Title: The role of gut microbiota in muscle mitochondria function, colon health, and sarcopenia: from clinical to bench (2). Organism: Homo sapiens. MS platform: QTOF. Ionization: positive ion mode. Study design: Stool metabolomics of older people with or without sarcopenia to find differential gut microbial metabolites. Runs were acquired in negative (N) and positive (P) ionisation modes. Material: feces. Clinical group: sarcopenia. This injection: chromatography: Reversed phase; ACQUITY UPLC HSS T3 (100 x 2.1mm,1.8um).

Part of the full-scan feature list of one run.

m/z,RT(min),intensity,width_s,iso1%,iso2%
325.199,6.83,2.6e2,4,-,-
504.367,6.84,1.2e3,3,37,-
469.328,6.84,5.7e2,2,-,-
471.235,6.84,5.5e2,2,-,-
509.322,6.84,4.6e2,2,-,-
281.173,6.85,3.0e2,3,-,-
333.203,6.87,9.6e2,70,-,-
97.065,6.87,4.7e2,3,-,-
255.195,6.87,4.0e2,30,-,-
291.229,6.88,1.5e3,3,-,-
89.060,6.88,3.4e2,8,-,-
335.219,6.89,6.9e2,71,-,-
225.149,6.89,3.4e2,2,-,-
426.321,6.90,6.4e2,2,-,-
309.205,6.90,6.7e2,53,-,-
295.190,6.90,6.0e2,3,-,-
529.889,6.90,4.3e2,29,-,-
335.183,6.91,1.4e3,3,-,-
283.190,6.91,3.1e2,5,-,-
99.980,6.91,3.1e2,3,-,-
367.208,6.91,2.5e2,4,-,-
655.274,6.92,8.7e2,3,35,-
385.378,6.92,7.9e2,4,-,-
316.284,6.92,5.7e2,11,-,-
547.326,6.93,3.3e2,7,-,-
459.282,6.95,3.9e2,3,-,-
452.282,6.96,1.2e3,3,-,-
346.258,6.96,9.2e2,38,-,-
341.283,6.96,4.2e2,2,-,-
517.349,6.97,4.4e2,2,-,-
369.224,6.97,3.9e2,13,-,-
493.314,6.97,3.4e2,14,-,-
237.184,6.97,3.0e2,6,-,-
239.164,6.97,2.7e2,3,-,-
148.076,6.98,7.5e2,3,-,-
229.141,6.98,2.7e2,5,-,-
279.151,6.99,5.5e2,4,-,-
467.298,6.99,2.8e2,3,-,-
413.266,7.00,9.7e2,3,-,-
391.284,7.00,8.0e2,3,-,-
287.139,7.00,5.3e2,3,-,-
373.274,7.00,3.7e2,2,-,-
416.197,7.00,3.4e2,6,-,-
277.218,7.02,3.8e2,2,-,-
364.269,7.03,4.3e2,30,-,-
289.191,7.04,5.5e2,2,-,-
157.974,7.05,3.4e2,9,-,-
95.085,7.05,3.4e2,16,-,-
82.999,7.06,2.8e2,3,-,-
535.323,7.06,2.8e2,3,-,-
253.216,7.07,5.4e2,49,-,-
284.165,7.07,4.2e2,2,-,-
716.317,7.07,3.2e2,5,-,-
404.315,7.08,5.8e2,2,-,-
287.139,7.08,4.5e2,3,-,-
275.200,7.08,3.0e2,4,-,-
613.298,7.09,7.2e2,3,-,-
189.091,7.10,9.3e2,3,-,-
383.362,7.10,1.5e3,4,24,-
286.238,7.10,2.8e2,6,-,-
621.327,7.11,1.4e3,3,38,-
643.309,7.11,4.5e2,3,-,-
589.300,7.11,3.4e2,3,-,-
457.292,7.11,3.4e2,2,-,-
618.332,7.12,1.4e3,7,-,-
581.332,7.12,3.0e2,3,-,-
470.264,7.13,4.2e2,6,-,-
447.319,7.14,6.2e2,2,-,-
473.144,7.15,1.1e3,3,-,-
419.136,7.15,8.5e2,3,-,-
407.326,7.15,6.1e2,2,-,-
475.143,7.15,5.1e2,2,-,-
635.314,7.15,3.9e2,2,-,-
180.102,7.16,9.5e2,6,-,-
633.298,7.16,4.6e2,5,-,-
305.184,7.17,3.5e2,2,-,-
157.974,7.18,3.3e2,6,-,-
303.170,7.19,5.0e2,9,-,-
421.305,7.20,3.8e2,2,-,-
613.298,7.21,4.7e2,3,-,-
373.273,7.23,1.4e3,4,-,-
429.239,7.23,9.2e2,3,-,-
288.289,7.23,8.8e2,9,-,-
355.263,7.23,5.5e2,3,-,-
256.264,7.23,4.1e2,6,-,-
648.409,7.23,2.8e2,2,-,-
491.296,7.23,2.8e2,6,-,-
409.255,7.24,3.8e2,2,-,-
819.505,7.24,2.5e2,2,-,-
411.271,7.25,4.8e2,2,-,-
449.287,7.26,3.2e2,5,-,-
351.214,7.27,8.8e2,64,-,-
511.339,7.27,7.4e2,4,-,-
82.998,7.27,3.2e2,4,-,-
421.305,7.28,1.1e3,3,-,-
403.295,7.28,6.1e2,3,-,-
228.196,7.28,3.1e2,9,-,-
229.141,7.28,2.5e2,2,-,-
80.948,7.30,3.1e2,9,-,-
258.279,7.30,6.1e2,5,-,-
